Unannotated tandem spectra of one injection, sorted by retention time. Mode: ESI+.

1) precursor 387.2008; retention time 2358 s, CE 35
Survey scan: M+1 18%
ProductMz	Abundance
328.8869	100
207.0444	73
213.1522	69
369.2989	55
225.0428	22
343.1331	21
315.3797	20
314.6772	17
116.0587	14
363.2552	11

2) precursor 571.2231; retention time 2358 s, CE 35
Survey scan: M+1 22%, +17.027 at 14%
ProductMz	Abundance
395.0314	100
553.3026	94
377.1526	61
424.9315	61
552.3259	49
407.0784	42
527.2524	30
231.0519	30
450.4647	29
389.1635	25

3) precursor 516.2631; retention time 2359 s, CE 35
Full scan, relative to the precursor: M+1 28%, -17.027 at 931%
ProductMz	Abundance
498.3021	100
354.1934	33
497.5727	30
472.2545	26
506.8506	22
504.9405	20
384.1556	20
383.2388	19
387.2456	19
420.7560	17

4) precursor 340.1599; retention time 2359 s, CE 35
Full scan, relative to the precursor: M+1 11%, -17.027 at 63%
ProductMz	Abundance
248.8816	100
207.1161	80
322.9759	22
322.2057	18
231.1145	7
321.1611	6
144.9050	3

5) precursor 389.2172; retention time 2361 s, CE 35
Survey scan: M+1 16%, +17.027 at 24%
ProductMz	Abundance
371.0979	100
227.0251	99
209.2167	34
207.1264	14
379.8371	14
169.1627	12
343.3494	10
361.0992	10
372.2022	10
141.1349	9

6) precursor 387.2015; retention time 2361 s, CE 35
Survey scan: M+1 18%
ProductMz	Abundance
329.0204	100
207.1709	97
369.1904	81
213.1164	69
225.1117	35
343.1826	33
354.2713	32
377.8015	20
214.1466	16
115.9540	15

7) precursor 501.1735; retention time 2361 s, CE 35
ProductMz	Abundance
308.1413	100
309.1877	72
351.1006	55
483.2079	45
339.1809	23
482.2239	20
288.1678	15
377.0872	11
381.2840	9
344.3566	9

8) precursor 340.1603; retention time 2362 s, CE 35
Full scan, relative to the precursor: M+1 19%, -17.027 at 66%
ProductMz	Abundance
248.9215	100
207.0542	90
322.9548	30
322.1576	16
231.1375	6
321.1624	6
266.1332	3
144.9216	2

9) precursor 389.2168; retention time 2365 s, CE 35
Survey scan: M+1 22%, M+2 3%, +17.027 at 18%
ProductMz	Abundance
227.0333	100
371.2040	23
209.1844	16
169.0858	14
379.8063	7
191.1303	6
331.2007	6
345.1112	5
207.0094	4
352.7574	3

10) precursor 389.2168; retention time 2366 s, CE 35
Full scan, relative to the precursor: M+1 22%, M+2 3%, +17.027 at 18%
ProductMz	Abundance
372.1387	100
354.7272	40
318.8367	35
284.1868	34
380.9454	28
336.8036	27
228.0322	19
215.1090	16
229.1112	13
246.9624	13

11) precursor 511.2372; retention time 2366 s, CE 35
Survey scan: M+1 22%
ProductMz	Abundance
493.2645	100
467.2795	29
492.5424	27
494.2413	17
331.1927	15
330.3423	13
464.3221	13
349.2227	12
173.0792	11
480.7980	11

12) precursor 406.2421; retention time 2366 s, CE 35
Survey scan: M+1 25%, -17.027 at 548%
ProductMz	Abundance
397.2011	100
388.1939	97
389.0481	55
347.6952	36
387.2119	34
189.1351	31
117.9822	21
373.9626	13
243.2543	12
383.2887	11

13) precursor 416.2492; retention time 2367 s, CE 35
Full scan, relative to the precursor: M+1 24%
ProductMz	Abundance
237.0945	100
195.1738	18
398.2519	3
399.0525	2

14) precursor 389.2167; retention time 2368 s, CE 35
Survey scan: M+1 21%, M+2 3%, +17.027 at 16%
ProductMz	Abundance
227.0444	100
371.2775	20
169.1446	18
209.1791	15
370.4034	5
191.1579	5
331.1909	4
353.0556	4
380.0231	4
345.1746	3

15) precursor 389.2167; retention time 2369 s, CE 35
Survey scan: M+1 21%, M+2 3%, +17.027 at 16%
ProductMz	Abundance
337.0868	100
372.2711	79
284.0004	76
318.9998	71
354.3814	39
355.0390	39
215.0769	36
330.0610	18
381.3567	18
190.9057	17

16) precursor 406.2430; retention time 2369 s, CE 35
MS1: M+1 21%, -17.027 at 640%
ProductMz	Abundance
388.2680	100
388.9904	65
397.2044	62
387.2295	47
347.6741	21
189.0470	17
118.0870	13
191.0753	13
370.3752	12
227.1455	11

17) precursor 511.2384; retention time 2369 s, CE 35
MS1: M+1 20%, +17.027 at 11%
ProductMz	Abundance
493.2126	100
348.3568	19
492.5251	19
467.2798	17
441.8760	10
173.1811	10
475.2087	10
493.9638	10
349.2456	9
450.9725	9

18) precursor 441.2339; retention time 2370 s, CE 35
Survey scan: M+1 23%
ProductMz	Abundance
423.2818	100
396.2594	86
397.1849	73
289.2643	67
308.7609	54
279.1139	43
147.0629	30
405.2545	28
276.0277	27
193.1598	27

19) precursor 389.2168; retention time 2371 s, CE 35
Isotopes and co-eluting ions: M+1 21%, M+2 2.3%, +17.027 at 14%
ProductMz	Abundance
337.1558	100
284.0870	84
319.0417	74
355.0139	51
372.1979	47
354.3798	40
215.0427	24
318.3293	22
380.7097	15
229.1205	13

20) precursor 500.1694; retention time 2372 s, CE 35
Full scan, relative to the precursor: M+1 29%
ProductMz	Abundance
308.1067	100
192.9959	9
179.0711	8
160.9336	3
482.2339	3
162.0013	3

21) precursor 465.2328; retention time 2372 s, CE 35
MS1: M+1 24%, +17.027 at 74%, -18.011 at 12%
ProductMz	Abundance
447.3671	100
446.5250	35
294.9693	25
420.3014	25
421.1816	21
455.7719	17
153.1443	16
317.2531	15
303.1654	14
429.3510	13

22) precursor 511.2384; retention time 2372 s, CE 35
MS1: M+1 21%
ProductMz	Abundance
493.2065	100
473.9784	12
494.2601	12
464.3224	11
172.9426	10
335.2935	10
467.3937	8
447.0704	7
483.3002	6
474.9781	5

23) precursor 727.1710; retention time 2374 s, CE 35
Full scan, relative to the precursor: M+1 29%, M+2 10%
ProductMz	Abundance
565.2939	100
317.1904	99
479.0898	57
709.3674	24
708.3742	16
547.3882	12
691.1343	9
359.1799	8
584.4093	7
606.3163	6

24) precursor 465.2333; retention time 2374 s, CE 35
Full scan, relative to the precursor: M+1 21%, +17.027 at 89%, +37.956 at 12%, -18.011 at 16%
ProductMz	Abundance
447.3146	100
446.5321	70
295.0085	29
429.1573	23
317.2109	22
302.1886	20
421.2134	20
389.2184	18
153.0324	17
420.2500	16

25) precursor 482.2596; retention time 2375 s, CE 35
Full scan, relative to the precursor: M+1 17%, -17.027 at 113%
ProductMz	Abundance
464.2025	100
333.1733	33
446.4835	30
405.1985	15
352.3046	14
320.1498	14
406.3401	13
316.2854	11
465.1936	9
267.1655	9

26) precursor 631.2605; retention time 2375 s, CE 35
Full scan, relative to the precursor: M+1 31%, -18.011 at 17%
ProductMz	Abundance
613.3353	100
595.5540	76
498.2854	70
455.3143	43
612.3272	40
401.4713	32
585.1339	20
540.8863	19
589.1584	18
577.0554	18

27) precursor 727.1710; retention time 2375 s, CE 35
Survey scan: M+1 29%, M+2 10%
ProductMz	Abundance
317.1021	100
480.1876	61
709.4715	59
479.1750	59
318.1860	54
566.2316	51
565.1490	45
710.4144	41
548.3790	17
683.4608	14

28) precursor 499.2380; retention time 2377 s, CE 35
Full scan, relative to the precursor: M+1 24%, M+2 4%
ProductMz	Abundance
481.2322	100
336.9013	34
463.1328	23
319.0929	22
339.1807	16
320.8367	12
352.4002	12
455.2818	11
307.2044	11
335.1721	9

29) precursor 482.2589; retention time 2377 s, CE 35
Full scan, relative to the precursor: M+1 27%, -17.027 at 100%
ProductMz	Abundance
464.2667	100
472.9515	24
446.3233	19
333.1000	19
335.1171	19
406.3178	17
314.8203	16
463.3446	15
302.1833	15
465.1266	14

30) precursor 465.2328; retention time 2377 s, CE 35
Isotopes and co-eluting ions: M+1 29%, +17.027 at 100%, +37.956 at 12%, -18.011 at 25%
ProductMz	Abundance
447.2372	100
446.3447	43
303.2346	19
285.1718	15
317.2284	13
153.0884	12
421.3319	12
295.2156	12
302.1417	12
455.9378	11

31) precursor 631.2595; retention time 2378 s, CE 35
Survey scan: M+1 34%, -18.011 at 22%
ProductMz	Abundance
613.2546	100
612.3440	40
587.2182	39
455.4478	37
595.6287	32
498.3508	27
589.4373	26
411.2878	22
373.3598	20
274.2560	18

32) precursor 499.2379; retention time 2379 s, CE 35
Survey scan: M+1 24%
ProductMz	Abundance
481.1989	100
480.5009	34
463.3123	32
160.9277	31
319.1951	28
335.1418	26
339.0103	23
321.0057	20
337.1292	17
455.2084	16

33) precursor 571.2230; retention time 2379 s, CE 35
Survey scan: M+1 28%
ProductMz	Abundance
377.0136	100
449.1953	70
553.1547	52
450.3471	48
395.0869	34
425.0621	33
359.0521	30
230.9470	25
407.1448	22
436.9772	20

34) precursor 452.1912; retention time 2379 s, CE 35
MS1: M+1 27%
ProductMz	Abundance
288.1803	100
270.2252	34
144.0336	12
408.3045	7
306.2419	6
252.2290	2

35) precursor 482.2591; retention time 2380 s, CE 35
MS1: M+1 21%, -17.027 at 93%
ProductMz	Abundance
464.3073	100
333.0494	26
320.2627	21
463.5569	19
335.2321	19
465.3260	18
334.1066	14
316.2372	12
445.9548	11
472.7407	10

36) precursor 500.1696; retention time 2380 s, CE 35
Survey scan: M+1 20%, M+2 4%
ProductMz	Abundance
308.0747	100
193.0924	17
178.9746	9
161.0103	7
481.2342	3
161.9621	3
482.2624	2
371.1538	2
233.0723	2

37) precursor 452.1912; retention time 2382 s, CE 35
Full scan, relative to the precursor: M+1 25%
ProductMz	Abundance
288.1245	100
270.1670	35
144.0164	13
306.2030	6
408.2583	6
252.1376	3
390.3339	2

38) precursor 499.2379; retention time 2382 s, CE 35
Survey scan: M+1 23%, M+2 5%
ProductMz	Abundance
481.3164	100
337.1483	41
455.2695	33
335.1424	32
338.8339	32
480.5481	26
320.9203	25
319.1490	22
412.1124	18
161.1169	17

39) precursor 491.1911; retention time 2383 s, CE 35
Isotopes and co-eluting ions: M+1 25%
ProductMz	Abundance
473.3720	100
163.0954	60
323.0820	44
455.3643	39
161.0480	38
311.1810	36
472.6519	34
341.1377	34
288.1845	25
431.0225	23

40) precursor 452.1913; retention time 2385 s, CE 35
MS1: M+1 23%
ProductMz	Abundance
288.1569	100
270.1908	34
144.1043	10
306.2771	6
408.2533	5
390.3272	3
252.1491	3

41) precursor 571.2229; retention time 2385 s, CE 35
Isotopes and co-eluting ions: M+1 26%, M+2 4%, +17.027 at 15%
ProductMz	Abundance
377.1046	100
450.3461	59
394.9105	42
424.8220	41
552.9932	38
449.2042	38
437.1910	25
406.9739	24
231.0372	22
552.2388	20

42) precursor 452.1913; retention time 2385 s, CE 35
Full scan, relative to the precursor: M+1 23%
ProductMz	Abundance
288.1323	100
270.1433	30
289.1748	13
144.0283	11
306.1885	6
408.2941	6
271.2001	4
252.1577	2

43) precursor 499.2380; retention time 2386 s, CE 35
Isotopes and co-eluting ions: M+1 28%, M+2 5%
ProductMz	Abundance
308.0728	100
193.0299	15
178.9745	11
161.0254	6
161.9514	3
233.0034	3
482.2662	2

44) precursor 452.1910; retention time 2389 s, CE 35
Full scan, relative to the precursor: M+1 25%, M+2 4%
ProductMz	Abundance
288.1595	100
270.1731	30
289.1769	14
143.9985	10
306.2489	6
408.2428	6
271.1756	4
252.1425	3
390.3429	2

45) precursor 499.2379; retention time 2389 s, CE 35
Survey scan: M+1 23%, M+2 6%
ProductMz	Abundance
308.1085	100
192.9631	19
178.9994	10
160.9336	4
233.1775	4
482.1291	3
162.0606	3
490.9365	2

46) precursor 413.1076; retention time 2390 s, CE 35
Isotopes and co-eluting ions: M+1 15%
ProductMz	Abundance
395.0658	100
377.2288	11
308.2286	4
251.1369	4
376.3182	4
403.7002	3
369.2215	3
393.8104	3
147.0443	3
368.3586	2

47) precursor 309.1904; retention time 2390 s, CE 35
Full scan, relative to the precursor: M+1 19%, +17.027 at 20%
ProductMz	Abundance
291.1062	100
146.8956	48
280.9792	29
300.1526	27
294.2381	25
180.0016	22
128.9893	21
292.3143	17
277.1253	14
263.1894	14

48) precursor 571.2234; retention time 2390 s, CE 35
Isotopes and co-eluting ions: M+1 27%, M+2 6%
ProductMz	Abundance
554.3318	100
450.1992	52
553.1465	46
449.2184	41
451.2710	31
424.8190	26
546.4632	18
528.3553	18
410.2822	17
406.9052	16

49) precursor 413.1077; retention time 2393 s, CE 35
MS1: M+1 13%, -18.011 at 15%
ProductMz	Abundance
395.1637	100
394.2444	18
377.0208	14
308.2585	5
359.0598	4
367.0975	4
307.1054	3
146.9577	3
368.4378	3
251.2286	2

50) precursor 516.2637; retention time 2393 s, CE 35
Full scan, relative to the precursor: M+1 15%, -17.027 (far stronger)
ProductMz	Abundance
498.2610	100
499.1959	81
471.8521	41
369.1035	40
480.1183	28
506.6995	23
483.0645	22
335.2518	17
387.2921	16
427.8918	13

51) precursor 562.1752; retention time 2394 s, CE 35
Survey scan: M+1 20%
ProductMz	Abundance
395.1440	100
413.0066	43
377.1848	21
345.0862	14
412.3906	10
394.4255	6
363.0046	5
544.2611	4
327.1498	4
358.9652	4

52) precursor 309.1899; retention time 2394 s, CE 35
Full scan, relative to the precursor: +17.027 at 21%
ProductMz	Abundance
291.0889	100
281.2337	50
146.9796	48
300.0057	24
294.2140	23
247.1511	22
263.0821	21
179.1976	15
128.9063	15
180.0414	15

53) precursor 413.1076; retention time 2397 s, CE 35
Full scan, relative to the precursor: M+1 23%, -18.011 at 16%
ProductMz	Abundance
395.1174	100
394.4587	30
377.0939	12
308.2728	8
147.0517	5
369.2657	4
368.2050	4
307.2918	3
250.2828	3
358.9890	2

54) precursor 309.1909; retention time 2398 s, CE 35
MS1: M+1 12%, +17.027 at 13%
ProductMz	Abundance
291.0464	100
146.8715	44
249.1948	26
277.0501	24
165.1496	22
273.0809	19
263.1077	19
281.2028	18
279.2361	18
136.9886	17

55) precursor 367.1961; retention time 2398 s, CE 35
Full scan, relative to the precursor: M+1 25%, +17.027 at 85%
ProductMz	Abundance
349.1117	100
348.3599	28
358.0706	20
307.1238	12
321.0678	8
319.2818	8
335.3477	7
331.2347	6
294.1043	6
352.2567	6

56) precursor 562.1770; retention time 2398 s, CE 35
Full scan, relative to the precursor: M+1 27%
ProductMz	Abundance
395.0095	100
412.9514	43
377.1837	24
412.2760	13
345.0731	12
544.2613	10
380.9354	7
543.3555	6
358.8983	5
203.1292	4

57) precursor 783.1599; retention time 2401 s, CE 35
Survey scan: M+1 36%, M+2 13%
ProductMz	Abundance
535.1480	100
287.0894	27
517.2099	6
329.1451	6
577.1833	5
765.2606	5
449.1400	3
559.2289	3

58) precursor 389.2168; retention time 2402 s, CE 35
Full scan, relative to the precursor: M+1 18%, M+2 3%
ProductMz	Abundance
209.0589	100
226.9238	35
191.0826	24
370.9859	10
149.0314	8
163.1461	7
372.1084	6
173.0901	6
327.2136	4
121.0692	4

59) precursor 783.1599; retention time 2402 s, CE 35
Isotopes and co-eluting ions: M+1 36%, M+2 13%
ProductMz	Abundance
535.1191	100
287.1153	26
517.1396	9
536.2075	8
765.0942	7
329.1594	6
577.0855	5
559.1807	4
747.1531	3

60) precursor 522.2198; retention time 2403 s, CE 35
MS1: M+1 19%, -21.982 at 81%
ProductMz	Abundance
345.1486	100
181.0506	59
504.2907	46
346.2632	35
503.3340	22
324.9686	13
360.3362	12
343.2033	10
163.0540	7
393.1741	7

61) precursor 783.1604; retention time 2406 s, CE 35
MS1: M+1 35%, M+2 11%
ProductMz	Abundance
535.1351	100
287.1362	33
517.1821	7
765.0992	5
329.1831	4
577.1129	4
559.2711	3
449.2093	3

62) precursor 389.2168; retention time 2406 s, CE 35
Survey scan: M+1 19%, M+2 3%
ProductMz	Abundance
209.0600	100
226.8771	33
191.1334	22
149.0875	7
163.1965	6
173.0467	5
121.0000	4
371.1836	3

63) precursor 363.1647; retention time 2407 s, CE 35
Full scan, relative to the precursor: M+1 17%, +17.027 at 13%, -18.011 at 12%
ProductMz	Abundance
345.1224	100
183.0149	9
200.9902	4
327.1541	3

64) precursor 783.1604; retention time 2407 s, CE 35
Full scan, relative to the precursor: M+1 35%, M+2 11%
ProductMz	Abundance
535.1558	100
536.2632	43
287.1016	36
517.1962	9
288.0788	9
329.1030	8
577.1282	6
765.1705	6
518.2468	5
766.2776	4

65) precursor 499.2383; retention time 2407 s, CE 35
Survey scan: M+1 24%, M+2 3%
ProductMz	Abundance
481.3281	100
412.3595	79
480.2978	43
339.0609	40
320.8273	39
307.1406	37
160.8554	24
306.0546	24
349.2238	17
489.7901	17

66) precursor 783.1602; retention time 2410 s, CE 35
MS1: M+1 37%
ProductMz	Abundance
535.1523	100
287.0884	33
517.1826	8
329.1739	6
765.2538	4
577.0997	4
559.2354	2

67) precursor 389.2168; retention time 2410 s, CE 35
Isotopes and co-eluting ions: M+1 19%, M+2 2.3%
ProductMz	Abundance
209.0238	100
226.8777	32
191.1832	21
149.1386	8
173.1517	6
163.1580	5
120.9907	4
371.1546	2

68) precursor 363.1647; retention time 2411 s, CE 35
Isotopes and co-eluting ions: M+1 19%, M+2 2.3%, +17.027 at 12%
ProductMz	Abundance
345.1294	100
182.9342	7
200.9968	4
327.3197	3

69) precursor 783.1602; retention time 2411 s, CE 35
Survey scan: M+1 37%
ProductMz	Abundance
535.1672	100
287.0652	32
536.2086	20
517.2017	9
329.1424	6
765.1073	6
577.1485	6
288.1645	5
559.1762	4
766.1354	2

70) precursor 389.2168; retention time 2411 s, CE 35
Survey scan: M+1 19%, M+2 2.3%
ProductMz	Abundance
372.2497	100
346.1566	34
210.2384	31
209.0989	23
353.7426	20
269.2349	18
358.3018	18
329.2414	16
228.0560	14
318.2409	13

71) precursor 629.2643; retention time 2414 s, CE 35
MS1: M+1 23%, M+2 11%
ProductMz	Abundance
453.2186	100
435.0215	94
610.4395	60
611.2499	58
483.1787	50
465.0778	46
417.1814	32
452.5548	27
482.5717	20
307.1530	19

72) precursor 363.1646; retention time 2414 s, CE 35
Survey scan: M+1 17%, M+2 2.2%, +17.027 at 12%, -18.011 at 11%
ProductMz	Abundance
345.1403	100
182.9556	29
346.2433	16
200.9117	14
155.0174	4
327.2373	4
165.1269	3
184.0911	2

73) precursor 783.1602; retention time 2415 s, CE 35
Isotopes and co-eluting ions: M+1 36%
ProductMz	Abundance
536.2015	100
535.1465	50
287.0963	35
537.2665	30
288.1105	22
766.1719	10
518.2368	8
578.1364	8
330.2846	5
329.1778	5

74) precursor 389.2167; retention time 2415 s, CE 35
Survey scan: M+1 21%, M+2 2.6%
ProductMz	Abundance
372.2597	100
345.1161	48
330.3682	45
228.1064	45
381.1038	33
371.4512	26
226.8347	26
210.0578	25
346.4046	20
269.0693	20

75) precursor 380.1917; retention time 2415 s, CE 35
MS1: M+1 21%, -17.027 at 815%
ProductMz	Abundance
363.1812	100
362.3869	47
218.2453	6
261.2048	5
365.6779	5
334.1501	5
307.0619	5
186.9530	4
344.2137	4
357.8564	4

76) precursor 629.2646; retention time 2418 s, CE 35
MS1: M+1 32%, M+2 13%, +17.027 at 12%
ProductMz	Abundance
435.0980	100
453.1404	81
482.9746	53
611.2124	45
464.9349	44
417.2386	33
610.3948	25
592.9547	24
452.5313	20
447.1214	13

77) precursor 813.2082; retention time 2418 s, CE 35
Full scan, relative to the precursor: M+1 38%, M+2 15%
ProductMz	Abundance
681.2023	100
433.1076	95
271.0851	77
727.1322	12
595.1065	12
519.2613	10
651.2786	8
565.1706	7
637.2314	6
663.2849	5

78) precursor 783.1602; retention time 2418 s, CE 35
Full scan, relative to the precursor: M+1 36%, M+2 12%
ProductMz	Abundance
536.1585	100
535.1525	39
287.0885	31
537.2252	24
288.1699	23
766.1684	12
518.2000	8
560.2359	5
289.1191	5
330.2056	5

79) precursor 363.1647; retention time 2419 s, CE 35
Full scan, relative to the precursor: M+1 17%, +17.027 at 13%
ProductMz	Abundance
345.1227	100
182.9232	32
346.2361	30
200.8821	22
327.1828	6
184.0640	4
155.0954	3
164.9716	3

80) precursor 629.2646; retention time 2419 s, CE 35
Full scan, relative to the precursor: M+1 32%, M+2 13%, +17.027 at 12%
ProductMz	Abundance
452.9617	100
611.1176	74
435.0743	73
482.9425	73
612.1890	50
464.9714	43
454.0771	37
436.1411	32
613.2430	30
586.2957	26

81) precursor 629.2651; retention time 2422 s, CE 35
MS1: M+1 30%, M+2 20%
ProductMz	Abundance
452.9780	100
435.0340	77
483.0277	68
611.2809	42
464.9087	31
417.4080	26
610.5353	21
447.0083	20
306.9622	16
288.9626	11

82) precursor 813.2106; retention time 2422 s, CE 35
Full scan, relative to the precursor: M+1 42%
ProductMz	Abundance
681.1472	100
433.1469	90
271.0455	66
565.1995	22
595.1364	13
727.2377	12
519.2311	10
637.1650	7
651.1718	5
317.2282	5

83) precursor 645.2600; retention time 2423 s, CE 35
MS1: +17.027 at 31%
ProductMz	Abundance
627.2766	100
482.3113	61
626.4276	55
464.3284	35
570.5996	32
552.9631	30
558.9840	27
489.7013	26
598.5269	26
600.0308	23

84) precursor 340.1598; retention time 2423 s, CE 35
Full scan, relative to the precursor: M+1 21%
ProductMz	Abundance
304.8480	100
230.9453	28
287.0929	18
207.1198	18
249.0432	11
104.9886	4
126.9418	3

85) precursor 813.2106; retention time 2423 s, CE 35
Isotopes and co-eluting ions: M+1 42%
ProductMz	Abundance
681.1925	100
433.1386	92
271.0594	71
565.1986	21
682.2272	20
434.1631	16
727.1364	12
595.0757	11
519.1802	10
637.1384	9

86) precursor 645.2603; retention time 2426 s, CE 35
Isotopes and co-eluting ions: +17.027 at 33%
ProductMz	Abundance
627.4066	100
626.4218	79
618.9329	36
553.0593	35
601.3488	30
482.3760	26
609.3545	25
464.3487	21
483.3185	21
289.2781	19

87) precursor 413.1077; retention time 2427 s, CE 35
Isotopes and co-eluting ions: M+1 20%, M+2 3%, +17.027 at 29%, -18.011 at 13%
ProductMz	Abundance
394.9419	100
377.1296	11
147.0331	4
359.0208	3

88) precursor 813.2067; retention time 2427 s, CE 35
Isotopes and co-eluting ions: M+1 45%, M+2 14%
ProductMz	Abundance
565.1890	100
681.1609	85
433.1589	82
271.0781	67
317.1958	17
727.1573	12
519.2545	10
795.2061	9
595.1490	8
651.1520	8

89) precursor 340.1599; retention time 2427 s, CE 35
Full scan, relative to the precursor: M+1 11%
ProductMz	Abundance
304.9467	100
207.1062	36
231.0155	31
287.0993	18
249.0330	9
105.0005	4
127.0041	2

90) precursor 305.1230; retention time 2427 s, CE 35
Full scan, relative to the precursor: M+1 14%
ProductMz	Abundance
287.1178	100
230.9346	69
203.0908	49
127.0041	31
286.1434	24
269.1584	13
277.2325	10
268.1530	8
259.2254	6
221.1234	6

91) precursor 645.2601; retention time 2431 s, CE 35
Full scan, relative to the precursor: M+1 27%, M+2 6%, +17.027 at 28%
ProductMz	Abundance
626.4455	100
627.3363	60
600.5047	48
601.3392	42
632.6647	42
552.9487	39
554.9455	38
599.1607	37
483.3864	33
482.3082	32

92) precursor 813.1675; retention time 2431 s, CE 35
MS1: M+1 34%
ProductMz	Abundance
565.1495	100
681.2012	27
433.2423	26
271.1541	20
317.1100	17
547.2198	7
795.1926	7
359.1158	6
607.1583	5
727.1599	4

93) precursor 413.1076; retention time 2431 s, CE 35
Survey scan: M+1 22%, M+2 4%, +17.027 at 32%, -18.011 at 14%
ProductMz	Abundance
394.9851	100
377.1404	8
147.0574	5
359.1460	2

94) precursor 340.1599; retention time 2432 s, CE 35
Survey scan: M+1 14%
ProductMz	Abundance
304.9595	100
207.0975	69
230.9593	36
287.0767	21
248.8629	16
304.2695	15
127.0066	5
104.9221	4

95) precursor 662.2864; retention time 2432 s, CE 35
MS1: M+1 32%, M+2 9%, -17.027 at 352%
ProductMz	Abundance
618.4584	100
414.2980	54
644.5799	48
643.1957	42
634.5472	36
297.1932	29
533.5625	21
487.4536	20
631.3116	16
558.2429	13

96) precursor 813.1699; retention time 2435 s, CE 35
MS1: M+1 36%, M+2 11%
ProductMz	Abundance
565.1588	100
317.0858	22
433.1520	10
681.2117	8
547.1577	8
271.0873	7
359.2594	6
795.2339	4
607.1138	4
589.1664	3

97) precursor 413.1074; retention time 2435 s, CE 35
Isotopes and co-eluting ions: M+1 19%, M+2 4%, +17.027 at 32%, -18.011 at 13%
ProductMz	Abundance
395.1340	100
394.4789	23
377.2508	14
147.0438	5
163.0598	3
165.0878	3
164.0140	2
359.1608	2

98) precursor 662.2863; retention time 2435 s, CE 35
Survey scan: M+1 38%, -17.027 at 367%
ProductMz	Abundance
644.3557	100
618.5615	38
643.4484	37
631.1994	21
485.2388	20
414.4036	18
587.0640	16
590.3871	15
645.2686	13
529.1664	13

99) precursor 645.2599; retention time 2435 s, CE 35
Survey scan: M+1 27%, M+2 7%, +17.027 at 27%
ProductMz	Abundance
628.3762	100
616.4053	54
627.5546	33
288.1742	24
598.3607	18
609.6871	12
270.2328	9
286.1118	8
268.1178	8
596.3016	8

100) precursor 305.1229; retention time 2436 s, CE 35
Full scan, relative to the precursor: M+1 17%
ProductMz	Abundance
287.1077	100
203.0403	96
230.9996	79
126.9534	38
286.1898	23
296.0574	19
259.2188	19
245.2186	13
217.1309	13
283.1787	13

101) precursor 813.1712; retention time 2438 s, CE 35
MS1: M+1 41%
ProductMz	Abundance
565.1346	100
317.0875	23
547.2596	8
359.1566	7
795.1441	6
607.1188	5
433.2051	5
681.1765	5
271.1879	3
589.1408	3

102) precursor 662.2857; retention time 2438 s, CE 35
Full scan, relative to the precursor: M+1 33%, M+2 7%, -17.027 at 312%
ProductMz	Abundance
644.4863	100
632.5615	53
617.4254	46
343.1891	35
249.9946	30
553.9782	25
487.1574	24
616.4849	17
618.5444	16
519.2992	16

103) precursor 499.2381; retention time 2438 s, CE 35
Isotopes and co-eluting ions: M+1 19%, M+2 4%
ProductMz	Abundance
412.3460	100
481.2999	58
455.2318	44
332.2026	36
480.3932	29
331.2056	28
490.1378	14
345.0278	11
335.1445	11
454.3586	10

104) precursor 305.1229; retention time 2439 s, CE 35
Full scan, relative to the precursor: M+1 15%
ProductMz	Abundance
287.1227	100
202.9880	78
231.0585	71
127.0366	37
286.2929	34
259.2906	14
269.1290	13
267.9399	12
296.2971	10
277.0710	10

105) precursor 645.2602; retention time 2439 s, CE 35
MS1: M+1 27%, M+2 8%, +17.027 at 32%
ProductMz	Abundance
628.3566	100
616.4198	33
598.4297	20
288.1245	18
601.3748	12
627.2708	12
286.1673	12
610.1516	9
484.7172	9
483.6597	6

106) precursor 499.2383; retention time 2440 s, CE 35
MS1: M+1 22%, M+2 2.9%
ProductMz	Abundance
481.2934	100
412.2901	95
455.2721	53
331.2588	35
320.8675	21
332.2679	21
453.2235	20
161.0052	17
490.1861	16
213.0858	14

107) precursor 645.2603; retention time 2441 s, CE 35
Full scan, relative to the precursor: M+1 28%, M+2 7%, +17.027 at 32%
ProductMz	Abundance
628.2985	100
616.4492	55
627.5554	33
598.4904	28
484.1586	17
288.0120	13
286.1639	13
268.1960	11
270.1549	11
601.4438	11

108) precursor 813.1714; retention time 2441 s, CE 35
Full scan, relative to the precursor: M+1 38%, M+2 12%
ProductMz	Abundance
565.1735	100
317.1209	22
547.1311	10
566.2110	9
359.1713	8
795.2108	7
681.1399	7
433.1597	6
607.1481	6
271.0599	6

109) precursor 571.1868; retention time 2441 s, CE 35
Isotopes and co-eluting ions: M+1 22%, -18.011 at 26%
ProductMz	Abundance
379.1462	100
395.3615	76
553.3577	51
552.3188	32
449.2378	27
527.1385	26
203.1288	26
450.3376	22
549.6063	20
543.5131	19

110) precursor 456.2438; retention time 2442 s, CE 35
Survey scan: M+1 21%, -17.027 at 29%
ProductMz	Abundance
145.0803	100
438.5383	51
411.2706	26
437.2820	19
276.8841	13
412.3662	9
446.2683	8
323.0267	6
276.1926	4
369.2418	3

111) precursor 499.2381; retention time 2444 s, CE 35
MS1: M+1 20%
ProductMz	Abundance
455.2507	100
412.3136	70
480.7293	64
481.4593	58
332.1084	28
453.5513	21
213.1584	19
330.9557	19
321.0045	18
454.2978	17

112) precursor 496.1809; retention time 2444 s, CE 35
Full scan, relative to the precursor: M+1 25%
ProductMz	Abundance
452.1899	100
288.1562	60
270.0920	31
332.1612	28
252.1745	12
314.1217	9
234.2095	5
478.2942	3
186.0473	2

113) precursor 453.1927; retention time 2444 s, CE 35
ProductMz	Abundance
411.3034	100
445.5203	97
437.2059	92
323.1419	51
436.3643	44
289.1924	16
290.1873	14
292.2586	11
410.4801	11
446.4167	11

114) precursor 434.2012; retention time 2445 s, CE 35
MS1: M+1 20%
ProductMz	Abundance
284.8966	100
295.1380	80
254.9472	74
258.8772	72
201.0953	28
219.0963	25
189.1325	22
132.9651	18
416.3078	17
240.9984	15

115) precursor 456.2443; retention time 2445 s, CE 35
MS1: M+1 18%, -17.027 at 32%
ProductMz	Abundance
145.0852	100
438.5122	66
411.1895	46
437.2506	26
306.2295	22
412.2325	19
323.1017	12
208.0810	8
190.1335	6
307.0676	6

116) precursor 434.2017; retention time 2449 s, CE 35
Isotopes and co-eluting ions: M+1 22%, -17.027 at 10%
ProductMz	Abundance
294.9307	100
284.8990	99
254.8321	84
258.8730	64
219.0309	25
189.0657	24
201.0759	23
132.9615	17
240.9370	15
257.9730	13

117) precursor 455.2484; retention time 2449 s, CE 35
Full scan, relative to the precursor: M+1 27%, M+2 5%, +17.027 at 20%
ProductMz	Abundance
411.1911	100
437.1082	71
323.1786	52
436.1650	24
289.2369	12
288.1622	10
290.2704	9
438.0778	8
293.1163	8
143.0457	8

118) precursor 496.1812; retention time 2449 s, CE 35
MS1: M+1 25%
ProductMz	Abundance
452.2390	100
288.2210	60
332.1465	31
270.2243	28
252.2109	10
314.2202	8
234.1369	5
478.2233	4
186.0375	2
204.1506	2

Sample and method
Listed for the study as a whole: Petroselinum crispum, blank sample
Instrument: LTQ-FT (Thermo Fisher Scientific)
This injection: tissue: shoot; cultivar: Paramount; organism: Petroselinum crispum; treatment: cultivation shelf grown
Project: LC-MS analysis of parsley
